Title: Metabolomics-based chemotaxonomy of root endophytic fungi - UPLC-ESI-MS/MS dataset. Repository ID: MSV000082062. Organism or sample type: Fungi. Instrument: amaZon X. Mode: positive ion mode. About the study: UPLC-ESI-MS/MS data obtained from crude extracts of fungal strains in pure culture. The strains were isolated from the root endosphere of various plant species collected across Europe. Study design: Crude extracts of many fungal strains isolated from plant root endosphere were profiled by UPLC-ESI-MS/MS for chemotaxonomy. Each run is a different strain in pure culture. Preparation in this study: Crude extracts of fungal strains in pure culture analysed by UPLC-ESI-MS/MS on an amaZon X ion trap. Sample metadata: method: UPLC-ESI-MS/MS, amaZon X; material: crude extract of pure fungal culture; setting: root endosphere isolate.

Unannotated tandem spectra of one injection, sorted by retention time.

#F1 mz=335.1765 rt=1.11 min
strong (>30%): 317.0327
medium (5-30%): 245.0266 263.0242 318.0404
weak (<5%): 145.1404 246.0981 273.0930 291.0362

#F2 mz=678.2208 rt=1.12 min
strong (>30%): 586.0076 604.0210 604.9996 659.9918
medium (5-30%): 366.0024 367.9882 497.9784 512.0756 514.0675 515.0388 516.0070 525.0085 530.0166 531.0172 533.1226 535.0953 568.0273 570.0236 570.9673 586.9997 587.9883 589.0154 599.9913 602.0551 603.1194 606.9620 617.9189 657.9621 660.9606
weak (<5%): 349.0257 409.9845 425.9834 495.0249 516.9876 544.0029 605.9718

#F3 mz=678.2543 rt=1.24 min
strong (>30%): 604.0267 604.9825
medium (5-30%): 349.0958 350.0793 410.0217 488.0029 497.9090 513.9712 515.9703 516.9221 529.9516 531.0095 533.0535 535.0442 568.0421 570.0090 585.9560 586.9564 588.0300 589.0386 602.9453 605.9682 607.0057 618.0272 660.0312 660.9868
weak (<5%): 351.0996 366.9759 367.9879 472.0033 500.0075 514.9557 522.9713 544.0688 634.9905 657.9705

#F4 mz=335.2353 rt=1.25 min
strong (>30%): 245.0126 317.0134
medium (5-30%): 205.0672 246.0245 263.0629 318.0314
weak (<5%): 188.9604 220.0784 243.1243 255.1420 264.0789 265.0567 282.2513 289.1104 314.0843 315.2921

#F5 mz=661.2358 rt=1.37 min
strong (>30%): 335.0581 349.0443
medium (5-30%): 336.0438 350.1005

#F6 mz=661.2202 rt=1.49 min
strong (>30%): 335.0607 349.0645
medium (5-30%): 336.0821 350.0643

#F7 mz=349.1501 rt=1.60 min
strong (>30%): 245.0154 301.0085 313.3417 317.0355 325.0318 330.0065 331.1320 332.0649
medium (5-30%): 105.0844 125.0531 150.9943 203.9849 211.8969 246.1490 273.0213 274.1361 277.0291 279.1371 279.9905 287.0371 288.1183 288.9241 290.1465 299.0845 300.1966 301.9016 302.1284 304.0114 306.9874 307.9937 310.0532 317.9980 318.1233 326.8951 329.0218 336.8661

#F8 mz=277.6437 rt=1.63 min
strong (>30%): 121.0629 145.1095 149.0622 151.0784 159.0314 161.1292 173.0608 187.1031 191.0827 197.0560 215.1033 233.0908 259.0545
medium (5-30%): 105.1433 109.0949 119.1456 123.1083 129.1538 131.0601 133.1113 143.1628 155.0759 169.0766 175.0829 177.0531 179.0814 185.0741 188.0165 202.9768 205.0746 219.0399 231.0582 234.0974 235.1069 241.0371 260.0213

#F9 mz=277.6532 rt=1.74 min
strong (>30%): 121.1049 145.1134 149.0421 151.0672 155.0944 161.0883 169.1007 173.0835 187.1009 191.0899 197.0586 205.0688 215.0759 233.1119 259.0625
medium (5-30%): 105.1404 109.1441 123.0800 129.0709 131.0959 133.0500 143.0728 159.1480 162.0694 163.0905 170.0734 175.0665 177.0207 188.0528 189.0557 213.1195 217.0198 219.0379 231.0464 234.0958 241.0659

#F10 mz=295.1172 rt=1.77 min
strong (>30%): 149.0619 166.1328 277.0275
medium (5-30%): 107.0218 120.1294 121.0884 133.0414 143.1121 145.1522 151.0609 155.0140 159.1775 161.1959 167.0762 169.1157 173.0622 187.0527 197.0720 205.0487 206.0319 215.0600 233.0690 235.1035 245.0013 259.0694 260.1269 275.7953 276.0752 278.0406
weak (<5%): 160.9868 164.1417 175.0790 177.0658 182.0588 231.0134 236.1132

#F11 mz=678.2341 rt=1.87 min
strong (>30%): 511.9839 585.9940 587.0020 589.0536 603.9965 605.0101 641.9832 659.9855
medium (5-30%): 348.0274 364.0308 365.9999 367.0460 397.0206 397.9594 399.0266 427.0501 476.0350 496.0946 512.9921 517.0109 530.0145 544.0256 568.0491 569.0585 570.0258 570.9761 586.4437 587.6382 587.9911 605.9541 607.0792 614.0131 615.1063 643.0064 658.9853 660.9744

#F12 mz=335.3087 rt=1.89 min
strong (>30%): 244.9865 317.0084
medium (5-30%): 188.9850 205.0565 244.1686 246.0003 262.9352 273.0800 291.0284 299.0965 313.0500 318.0317
weak (<5%): 136.1154 187.9661 200.0694 207.1470 214.9602 226.0833 226.9359 235.9590 243.7849 247.0078 255.8600 264.0081 267.0519 269.8969 275.0880 276.9592 289.1703 292.1298 294.0367 314.1806 316.1625 317.3760 318.8531

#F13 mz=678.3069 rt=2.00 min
strong (>30%): 347.9720 396.9869 399.0315 512.0270 567.9792 585.9985 586.9975 588.9840 603.9894 604.9362 641.9818 660.0122 661.0091
medium (5-30%): 365.1385 366.0127 378.9988 397.9586 400.0168 485.9724 513.0219 525.0305 529.9983 533.0880 568.9514 570.0438 570.9941 588.0147 589.9255 605.1063 606.0121 607.0257 613.0688 614.1223 615.1128 643.0169 657.8633

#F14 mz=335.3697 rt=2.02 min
strong (>30%): 245.0043 317.0553
medium (5-30%): 205.0548 227.0296 246.0374 250.0808 263.0665 273.0746 291.0240 316.0454 318.0361
weak (<5%): 111.9595 142.9350 167.0840 173.1176 188.9959 193.9595 207.1005 218.0088 218.9905 229.9907 247.9204 249.0133 254.9645 267.0619 272.8498 277.9280 282.8130 283.1821 292.0398 294.1107 299.0333 306.7720 311.9338 318.9719 319.8655

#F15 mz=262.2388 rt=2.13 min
strong (>30%): 177.0865 219.0616 220.0748 244.0397
medium (5-30%): 126.0720 178.0794 179.0405 180.0512 192.0493 202.0717 204.0402 221.0800 234.0251 245.0376
weak (<5%): 111.0896 137.0254 170.0882 176.0750 216.0376 217.0972

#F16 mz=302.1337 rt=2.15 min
strong (>30%): 283.1363 284.0372
medium (5-30%): 109.0866 217.1650 281.9588 285.0228
weak (<5%): 128.9973 134.1156 137.0903 138.1396 147.1150 151.0534 166.1239 176.1665 188.0535 188.9712 200.0792 213.0844 218.0108 223.0220 229.1411 233.0194 245.1713 247.3029 249.8029 261.9596 272.8340 273.1326 287.8620 300.3673

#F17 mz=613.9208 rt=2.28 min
strong (>30%): 302.0453 335.0380
medium (5-30%): 303.0745 336.0020
weak (<5%): 301.0181 317.0454 480.4602 523.0223 538.1017 539.0746 595.0652

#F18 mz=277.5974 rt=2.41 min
strong (>30%): 145.0872 149.0700 161.0581 173.0840 187.0451 197.1329 205.0760 215.0647 259.0665
medium (5-30%): 121.0352 129.0668 131.0646 143.0953 147.1257 151.0576 155.0938 159.1488 163.1299 169.0741 171.0638 175.0415 176.9645 185.0480 191.0723 198.1078 199.0537 201.0732 203.0986 217.0149 219.0366 231.0728 233.0454 241.0264 249.0054 258.0620 260.0869

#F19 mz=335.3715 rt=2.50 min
strong (>30%): 245.0342 317.0220
medium (5-30%): 205.0959 246.0490 262.9323 273.0390 290.9323 298.0638 315.9916 318.0551 330.0532
weak (<5%): 122.9742 141.0734 147.0872 188.9883 190.1104 193.0041 212.0295 224.9464 232.0843 235.9721 242.9738 248.9932 256.2197 263.1324 263.9980 265.7429 266.9906 273.8845 281.1096 288.9613 289.9728 299.0963 300.0826 316.1278 318.2135

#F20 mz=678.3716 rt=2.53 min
strong (>30%): 569.9880 585.9625 586.9838 588.9688 603.9901 604.9991 660.0235
medium (5-30%): 335.0770 347.9771 364.9913 365.9744 367.0981 385.0323 407.9929 469.9924 512.0557 513.0284 516.9951 525.0099 567.1335 568.0086 569.0168 571.0470 585.0356 587.9901 589.7848 602.1141 605.9273 607.0157 614.0344 623.2399 631.9956 642.0176 658.9623 660.9659 676.2775

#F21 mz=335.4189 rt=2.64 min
strong (>30%): 245.0096 317.0143
medium (5-30%): 173.0028 188.9961 242.9297 246.0486 247.9281 273.0763 297.0845 315.9910 318.0491
weak (<5%): 143.0845 144.1135 159.0187 161.0376 205.1014 225.0053 232.0842 235.1992 235.9298 237.0716 262.9643 263.1375 263.9037 265.0578 272.0405 274.0900 276.0638 279.0989 282.3435 289.0485 298.0836 298.9739 303.9904 315.0539 319.1104

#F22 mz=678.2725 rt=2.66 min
strong (>30%): 569.9885 585.9669 603.9995 604.9911 660.0438 660.9944
medium (5-30%): 335.0754 351.0432 365.0184 366.0207 367.0222 425.9664 488.0103 497.9259 511.1451 511.9802 517.0159 529.9857 535.0307 543.0563 567.9646 569.0582 569.4565 571.0568 587.0461 587.9928 588.9614 602.9198 606.0329 607.0200 614.9590 616.0002 623.2260 641.8637 642.8799 676.2963

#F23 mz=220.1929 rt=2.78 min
strong (>30%): 161.0888 202.0601
medium (5-30%): 147.0096 160.0579 163.2119 165.0565 176.9958 178.1082 200.0603 201.1066 203.0977
weak (<5%): 120.1158 125.0219 133.0798 149.0660 158.9997 172.0793 185.0530 191.0065 192.0372 193.1154 204.9602

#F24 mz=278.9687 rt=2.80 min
strong (>30%): 187.0623 204.9866 215.0317 218.9871 220.0005 233.0499 259.0613 260.0158
medium (5-30%): 121.0278 130.9922 149.0154 151.0860 159.0673 161.0679 162.0264 169.0655 173.0803 175.0770 176.0895 177.1416 179.9893 184.9626 191.0807 197.0681 201.1178 203.0533 206.0401 207.1021 213.0824 217.0441 231.0647 236.0986 241.0152 242.9223 250.1217 261.0284

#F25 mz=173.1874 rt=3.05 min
strong (>30%): 154.0905 155.0702
medium (5-30%): 148.8971 152.9896

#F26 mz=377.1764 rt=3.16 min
strong (>30%): 245.0181 317.0747
medium (5-30%): 171.0887 227.0932 235.1987 243.0932 244.0937 245.9798 259.8941 275.9369 284.1801 293.1605 318.0168 322.0277 333.9890 348.0346 357.0573 358.0507 359.1118 359.9633
weak (<5%): 159.0938 164.9300 170.0216 181.9904 195.0331 224.1159 229.9946 231.0802 251.2187 264.0120 305.0009 321.1812 341.1892 346.1159 349.8347 353.9609

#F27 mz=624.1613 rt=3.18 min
strong (>30%): 269.0412 377.0463 560.9915 563.0717 595.7747 605.0699 605.7301 606.1130
medium (5-30%): 311.0489 316.0530 317.0093 335.0822 418.0968 433.9380 435.0545 460.1209 525.4631 531.3344 532.0322 537.2363 540.0137 560.0028 561.1567 561.9365 563.8691 565.1890 578.0753 579.9154 587.1049 587.8716 589.0220 604.4529 606.5923 607.0754 608.0476 613.4153

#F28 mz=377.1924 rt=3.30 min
strong (>30%): 245.0296 317.0395 359.0978
medium (5-30%): 154.9809 157.0749 190.1050 195.1000 197.1805 227.1031 244.0907 246.1094 251.1638 252.0947 262.0544 313.2081 313.9026 318.0114 334.9215 340.0750 346.0074 347.9587 350.9487 357.1048 358.0011 359.9637 360.1703 361.0876
weak (<5%): 248.9593 273.0660 293.2244 301.0203 332.7487 336.0234 339.8572 358.2008 361.4393

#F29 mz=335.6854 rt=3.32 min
strong (>30%): 245.0464 305.0525 316.0695 317.0464
medium (5-30%): 161.0341 169.0760 188.9911 205.0713 215.0137 218.0619 236.0619 241.9593 246.0449 256.0892 262.9651 267.0139 267.9792 277.0999 285.9285 287.9313 291.0360 292.0027 299.0518 301.0887 303.0248 318.0075 318.9759
weak (<5%): 209.1396 212.9355 223.0773 224.9714 233.2061 265.0848 268.9431 273.0598 280.0284

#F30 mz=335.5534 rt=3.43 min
strong (>30%): 245.0281 316.0221 317.0215 318.0461
medium (5-30%): 173.0981 188.9049 215.1409 224.1403 225.0347 230.9277 234.1236 235.1156 238.0190 245.9899 258.0199 264.1623 278.1063 281.0416 287.9648 290.9665 297.9016 299.0479 305.1088 319.0812
weak (<5%): 236.0467 242.0645 253.0845 254.1649 262.9707 267.0045 271.8550 273.9761 276.9637 300.1164 314.8031 330.0844

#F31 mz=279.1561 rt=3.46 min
strong (>30%): 260.0311 262.0504
medium (5-30%): 105.1131 117.0894 121.0655 131.0407 135.0438 141.0787 143.1763 145.1032 149.0497 159.1398 161.0827 173.1258 175.0664 180.0359 187.0800 191.0816 201.0751 205.0887 215.0857 216.1210 218.1038 219.0117 223.0057 230.9476 232.0558 233.0245 235.1368 236.0754 241.0901 243.0066 259.0732 261.0431 263.0973
weak (<5%): 188.0648

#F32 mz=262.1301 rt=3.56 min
strong (>30%): 177.0872 219.1116 220.0618 244.0353
medium (5-30%): 126.0514 178.0510 204.0369 217.0857 230.1176 234.0550 245.0233
weak (<5%): 111.0937 179.0365 192.0317 194.9604 200.9875 202.0827 204.9555 213.9741 215.9511 218.0103 221.0817 235.0831 242.1187 243.0637

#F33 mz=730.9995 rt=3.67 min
strong (>30%): 377.0559
medium (5-30%): 309.0240 352.1088 375.1355 401.0598 401.9725 432.1442 435.0461 531.9225 566.0195 567.0519 595.9762 650.8576 663.2409 666.0526 667.0601 668.0743 669.0408 692.9825 694.0421 695.0124 709.3781 711.0945 712.0776 713.0039 713.8515 714.1070 720.4213
weak (<5%): 353.0136 470.0711 628.0786 630.8785 648.1615 683.0355 686.1354 711.6533

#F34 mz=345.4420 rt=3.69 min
strong (>30%): 313.0579 327.0522
medium (5-30%): 169.0401 198.9398 203.1436 225.0712 249.1739 269.1467 276.7416 277.0133 283.1029 295.0509 296.0113 297.0927 298.1532 300.0048 301.0650 303.1178 306.7724 308.2635 309.1099 312.0003 314.0688 314.9838 317.0514 323.0281 326.0118 327.3669 328.0471 328.1949 329.0022
weak (<5%): 236.0578 255.1951 262.0217 286.0291 336.0706

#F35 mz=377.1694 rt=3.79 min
strong (>30%): 227.0350 245.0139 287.0665 317.0429 359.0648
medium (5-30%): 186.9892 195.0983 201.1254 202.9823 228.0251 243.0356 305.0280 318.0470 332.9651 340.0534 342.1885 343.1812 358.0722 360.1057
weak (<5%): 132.9907 167.0530 188.9904 231.1782 242.0694 245.9298 247.0531 273.1015 288.0286 290.0530 292.0524 299.0263 312.1093 319.9496 346.0839 347.0284 357.0532

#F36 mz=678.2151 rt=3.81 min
strong (>30%): 349.0839 350.0717 351.0939
medium (5-30%): 352.0391 384.9916 659.9341
weak (<5%): 287.0298 321.8872 354.9689 363.9348 367.0331 377.0598 385.9906 395.9603 403.0304 510.9343 516.9225 525.9101 545.0529 545.9930 641.9796 646.9681 659.0750 661.0429

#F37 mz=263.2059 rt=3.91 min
strong (>30%): 244.9782
medium (5-30%): 217.0447 245.9783

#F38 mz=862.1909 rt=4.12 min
strong (>30%): 600.9150 601.9064
medium (5-30%): 599.9508 602.9083 860.0614
weak (<5%): 842.8405

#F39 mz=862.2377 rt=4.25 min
strong (>30%): 600.9133 601.8766
medium (5-30%): 577.9587 602.8976 859.9558
weak (<5%): 599.0424 600.0713

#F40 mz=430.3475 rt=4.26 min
strong (>30%): 412.3020 414.1089 428.2689
medium (5-30%): 170.1668 183.0997 227.1326 261.0863 277.9980 295.1648 300.0137 351.9845 369.1800 370.0131 381.1246 386.1440 393.9887 394.2288 395.1197 396.0282 397.0533 398.1132 398.3400 399.1422 411.0742 413.0982 413.3100
weak (<5%): 240.1057 270.1235 293.0002 293.9262 328.9415 331.0116 340.0666 372.0566 384.0792 415.1015
